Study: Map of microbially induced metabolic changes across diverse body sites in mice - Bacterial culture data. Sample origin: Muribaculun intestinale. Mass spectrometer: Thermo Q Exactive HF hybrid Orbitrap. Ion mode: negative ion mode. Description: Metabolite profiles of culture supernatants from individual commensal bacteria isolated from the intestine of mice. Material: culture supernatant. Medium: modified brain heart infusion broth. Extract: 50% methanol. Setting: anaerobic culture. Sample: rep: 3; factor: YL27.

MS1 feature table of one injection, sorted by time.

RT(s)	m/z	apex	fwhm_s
43	334.744	3.2e4	2
43	100.945	3.0e4	2
43	255.790	2.6e4	4
43	353.717	2.3e4	2
43	121.004	2.3e4	4
43	115.944	2.1e4	9
43	269.787	2.0e4	3
43	242.853	1.9e4	5
43	118.926	1.6e4	5
43	219.832	1.4e4	4
43	144.956	1.4e4	6
43	290.852	1.4e4	4
43	335.744	1.3e4	2
43	254.793	1.3e4	3
43	218.824	1.3e4	4
43	336.741	1.2e4	2
43	355.714	1.2e4	2
43	271.784	1.1e4	4
44	187.941	9.3e4	8
44	198.863	7.7e4	5
44	94.004	7.2e4	7
44	194.905	6.5e4	4
44	245.848	5.2e4	5
44	100.914	2.5e4	9
44	307.879	2.0e4	5
44	229.936	1.7e4	9
44	220.813	1.6e4	4
44	300.783	1.5e4	4
44	218.816	1.4e4	5
44	331.855	1.2e4	6
44	188.941	1.1e4	8
44	499.625	1.1e4	4
44	114.934	1.0e5	7
44	157.900	9.8e4	5
44	118.926	5.8e4	7
44	399.700	4.4e4	6
44	232.931	4.1e4	8
44	416.702	3.4e4	5
44	176.874	2.2e4	5
44	400.700	1.9e4	5
44	230.868	1.8e4	7
44	180.890	1.5e4	4
44	257.855	1.2e4	5
44	328.777	1.1e4	6
45	186.924	2.1e4	4
45	140.931	1.6e4	4
45	249.807	1.3e4	2
46	226.829	5.9e4	5
47	316.777	6.9e4	5
47	275.832	5.2e4	5
47	183.897	4.7e4	5
47	214.858	2.2e4	6
47	154.980	2.1e4	3
47	277.830	2.1e4	5
47	299.775	2.1e4	7
47	57.975	1.8e4	5
47	185.895	1.8e4	5
47	137.904	1.7e4	5
47	256.845	1.3e4	5
47	273.977	1.2e4	4
47	314.783	1.1e4	5
47	397.705	1.0e4	5
47	231.088	1.0e4	5
47	217.853	4.0e4	6
47	185.894	1.4e4	5
47	235.895	1.2e4	5
47	206.903	1.2e4	5
47	218.851	1.0e4	6
48	224.802	1.0e5	5
48	178.880	8.1e4	4
48	249.807	6.3e4	5
48	226.801	3.6e4	4
48	180.878	3.4e4	4
48	234.831	2.2e4	3
48	294.830	2.0e4	7
48	231.032	1.5e4	4
48	228.798	1.4e4	4
48	174.925	1.1e4	8
48	277.020	1.1e4	4
48	236.829	1.1e4	3
48	253.016	1.0e4	3
49	61.988	1.1e5	8
49	244.003	1.1e5	2
49	108.935	8.3e4	5
49	318.736	6.5e4	9
49	157.872	5.9e4	4
49	138.019	5.8e4	3
49	121.913	4.9e4	2
49	157.870	4.2e4	4
49	151.947	4.1e4	4
49	215.001	3.9e4	3
49	110.933	3.5e4	5
49	190.842	3.1e4	2
49	93.009	2.7e4	6
49	188.972	1.8e4	3
49	226.799	1.8e4	4
49	161.913	1.6e4	5
49	152.925	1.6e4	3
49	98.906	1.6e4	4
49	159.886	1.2e4	3
49	192.840	1.0e4	3
50	315.770	1.7e4	7
50	106.041	1.6e4	8
50	293.175	1.5e4	3
50	160.918	1.3e4	4
50	178.050	1.3e4	3
50	100.926	5.9e4	4
50	131.071	5.3e4	3
50	189.920	4.7e4	4
50	101.941	3.7e4	4
50	454.984	3.4e4	2
50	158.045	3.1e4	2
50	299.160	3.0e4	2
50	97.931	2.6e4	11
50	145.931	2.2e4	3
50	187.097	1.9e4	3
50	83.930	1.6e4	7
50	136.051	1.5e4	5
50	101.924	1.3e4	4
51	145.050	8.4e4	5
51	125.024	7.4e4	3
51	329.232	4.5e4	9
51	117.055	4.2e4	3
51	110.024	4.0e4	6
51	138.055	4.0e4	3
51	214.107	2.8e4	2
51	146.927	2.2e4	14
51	124.040	2.1e4	3
51	84.009	1.8e4	5
51	235.925	1.3e4	13
51	173.081	1.1e4	5
52	162.055	2.3e4	8
52	143.034	1.5e4	5
53	244.847	8.1e4	5
53	122.024	2.6e4	4
53	232.824	1.4e4	4
53	140.035	4.9e4	6
53	110.035	2.1e4	10
53	184.061	1.3e4	8
54	214.086	2.3e4	4
54	289.972	1.7e4	4
54	153.030	1.4e4	3
54	225.112	1.3e4	3
54	279.943	1.3e4	4
55	109.029	9.3e4	3
55	153.019	2.7e4	3
55	187.097	2.5e4	3
55	114.019	2.1e4	5
55	87.008	2.0e4	11
55	245.006	1.9e4	4
55	321.885	1.8e4	3
55	328.957	1.7e4	4
55	305.967	1.6e4	2
55	323.882	1.4e4	4
55	323.097	1.3e4	2
55	243.967	1.2e4	14
55	345.079	1.2e4	2
56	183.933	9.6e4	5
56	128.959	4.1e4	11
56	84.009	3.7e4	7
56	171.027	3.5e4	4
56	100.952	2.5e4	8
56	300.016	2.1e4	3
56	268.079	2.1e4	3
56	157.967	2.0e4	3
56	246.846	1.1e4	6
56	126.019	1.1e4	8
56	84.990	1.0e4	5
56	190.928	9.8e4	11
56	146.938	7.9e4	11
56	128.035	7.1e4	6
56	202.964	4.3e4	4
56	137.035	2.6e4	18
56	197.045	2.3e4	4
56	185.962	2.1e4	6
56	309.144	1.8e4	6
56	137.024	1.7e4	7
56	118.924	1.6e4	12
56	139.944	1.5e4	10
56	244.849	1.2e4	5
56	283.074	1.1e4	4
57	131.034	6.2e4	4
57	201.801	3.8e4	7
57	233.048	3.7e4	5
57	318.206	2.1e4	5
57	193.815	2.0e4	7
57	255.821	1.3e4	13
57	102.948	1.2e4	11
57	172.079	1.1e4	4
58	297.732	3.4e4	5
58	100.914	3.2e4	9
58	117.924	2.9e4	14
58	100.926	2.5e4	7
58	295.735	2.3e4	6
58	255.790	1.8e4	7
58	182.988	1.8e4	4
58	257.818	1.3e4	11
59	236.816	4.4e4	12
59	235.819	3.7e4	7
59	155.865	3.5e4	16
59	253.793	2.5e4	7
59	115.897	2.5e4	9
59	243.898	2.3e4	4
59	110.998	2.3e4	2
59	111.041	2.2e4	7
59	71.014	1.8e4	4
59	155.011	1.4e4	4
59	144.891	1.4e4	17
59	245.896	1.2e4	4
59	237.816	1.0e4	7
59	153.868	6.1e4	10
59	201.956	3.9e4	7
59	207.050	2.8e4	7
59	330.103	2.4e4	14
59	119.034	2.4e4	5
59	146.927	2.4e4	10
59	163.897	2.3e4	29
59	124.040	1.5e4	6
59	119.907	1.4e4	20
60	110.998	2.9e4	7
60	118.926	1.2e4	10
61	115.943	2.3e4	4
62	188.985	5.4e4	7
62	203.001	3.4e4	8
62	157.870	1.1e4	4
62	155.873	4.7e4	13
62	118.004	4.6e4	7
62	157.011	3.9e4	7
62	143.951	1.2e4	7
62	189.949	1.2e4	7
63	257.077	5.9e4	14
63	61.988	4.1e4	11
63	303.082	3.1e4	15
63	100.952	3.0e4	18
63	172.946	2.0e4	8
63	247.808	1.4e4	13
64	132.867	1.1e5	15
64	169.833	7.4e4	18
64	134.864	6.5e4	14
64	134.865	4.7e4	13
64	224.802	3.9e4	13
64	157.872	2.2e4	10
64	100.926	1.7e4	3
64	59.013	1.7e4	6
64	359.032	1.7e4	7
64	174.957	1.1e4	12
65	94.004	7.1e4	10
65	115.944	2.2e4	12
65	93.009	1.4e4	11
65	112.017	3.8e4	12
65	84.009	2.6e4	13
65	136.862	2.6e4	14
65	115.040	1.4e4	10
66	186.076	1.1e5	13
66	179.055	4.5e4	10
66	428.184	3.0e4	16
66	115.897	2.2e4	7
66	179.007	1.7e4	13
66	210.944	1.3e4	12
67	111.041	3.5e4	2
67	151.947	2.3e4	12
68	111.042	2.4e4	3
68	90.009	5.5e4	5
69	83.025	2.9e4	4
69	186.113	2.2e4	14
69	146.927	1.9e4	11
70	102.985	2.8e4	5
71	100.926	2.2e4	11
72	440.968	1.1e4	9
73	209.044	1.1e4	7
74	131.034	4.7e4	12
77	262.143	2.1e4	8
78	161.045	2.6e4	30
78	212.038	1.3e4	8
78	144.996	1.1e4	8
78	111.008	1.6e4	5
78	285.071	1.3e4	17
78	244.920	1.2e4	8
78	111.045	1.0e4	9
79	100.926	1.7e4	5
81	186.022	5.3e4	7
81	142.032	5.1e4	6
81	310.840	1.9e4	26
81	100.926	1.7e4	3
81	241.107	1.4e4	20
81	288.090	1.3e4	19
81	328.808	4.2e4	30
81	84.009	3.1e4	8
81	108.045	1.1e4	7
81	314.833	1.1e4	23
82	142.087	3.7e4	7
82	100.926	1.9e4	10
83	212.936	2.0e4	20
83	212.092	1.2e4	10
83	129.055	1.1e4	16
84	313.835	4.5e4	27
84	141.019	4.2e4	27
84	202.907	1.8e4	21
84	84.009	3.8e4	3
84	218.084	1.5e4	14
85	195.811	1.1e4	33
87	172.061	1.5e4	8
87	138.019	1.4e4	37
87	114.056	5.5e4	8
87	241.082	4.8e4	19
88	281.123	4.5e4	17
88	259.107	3.2e4	16
88	95.025	1.9e4	27
88	305.113	1.0e4	17
89	154.050	3.7e4	11
90	130.050	1.1e4	22
90	297.133	3.9e4	17
90	93.009	2.2e4	6
91	83.025	5.3e4	25
91	218.048	4.7e4	8
91	234.112	3.1e4	12
91	100.926	1.6e4	7
91	238.107	1.2e4	13
92	221.044	1.4e4	11
92	184.934	1.3e4	22
92	84.990	1.2e4	17
94	306.093	4.3e4	22
94	382.149	1.3e4	13
94	100.952	2.6e4	6
94	139.944	2.3e4	23
94	146.927	2.3e4	24
94	204.040	2.2e4	8
94	75.008	1.5e4	5
94	382.196	1.4e4	14
94	246.846	1.3e4	17
94	244.849	1.3e4	11
96	257.113	1.2e4	9
97	234.076	4.4e4	9
97	93.009	3.2e4	10
97	173.962	2.8e4	9
97	115.897	2.6e4	12
97	333.109	1.6e4	18
97	131.034	5.7e4	9
97	83.025	5.1e4	7
97	273.071	2.9e4	8
97	344.123	2.3e4	10
97	100.953	1.5e4	3
97	115.944	1.4e4	3
98	241.118	6.2e4	8
98	237.978	3.4e4	5
98	468.131	1.1e4	5
99	115.943	2.6e4	7
99	269.916	1.8e4	6
100	184.097	6.5e4	7
100	144.066	3.4e4	7
100	184.061	2.8e4	15
100	117.042	2.4e4	4
100	227.066	1.8e4	8
100	309.999	1.7e4	4
100	202.107	1.7e4	11
100	100.926	1.6e4	5
100	257.149	1.2e4	15
100	116.995	4.4e4	3
100	100.914	3.2e4	14
100	144.890	1.3e4	19
101	172.007	6.0e4	6
101	268.025	1.7e4	6
101	101.006	1.4e4	4
102	169.833	7.4e4	12
102	100.952	3.7e4	11
102	171.831	3.0e4	8
102	281.853	2.1e4	6
102	224.017	1.2e4	4
102	277.859	6.5e4	7
102	279.856	6.4e4	8
102	169.834	3.6e4	6
102	271.931	3.3e4	7
102	117.007	2.7e4	5
102	190.964	2.5e4	13
102	171.830	2.4e4	8
102	173.828	1.4e4	5
102	144.955	1.1e4	16
103	93.009	3.0e4	7
103	115.897	1.7e4	11
103	100.926	1.2e4	3
104	273.977	3.0e4	8
104	174.977	2.0e4	32
104	241.883	1.2e4	8
104	117.924	1.2e4	6
104	154.943	1.1e4	15
104	202.035	1.1e4	6
105	117.011	4.2e4	4
105	146.927	2.4e4	15
105	116.035	2.4e4	15
105	128.928	1.4e4	16
105	117.352	1.3e4	3
105	98.949	1.2e4	7
105	59.996	1.1e4	7
106	117.008	6.0e4	4
106	117.010	6.0e4	6
106	148.952	5.8e4	36
106	117.026	4.9e4	11
106	100.914	3.7e4	8
106	100.925	1.5e4	10
106	73.041	1.2e4	5
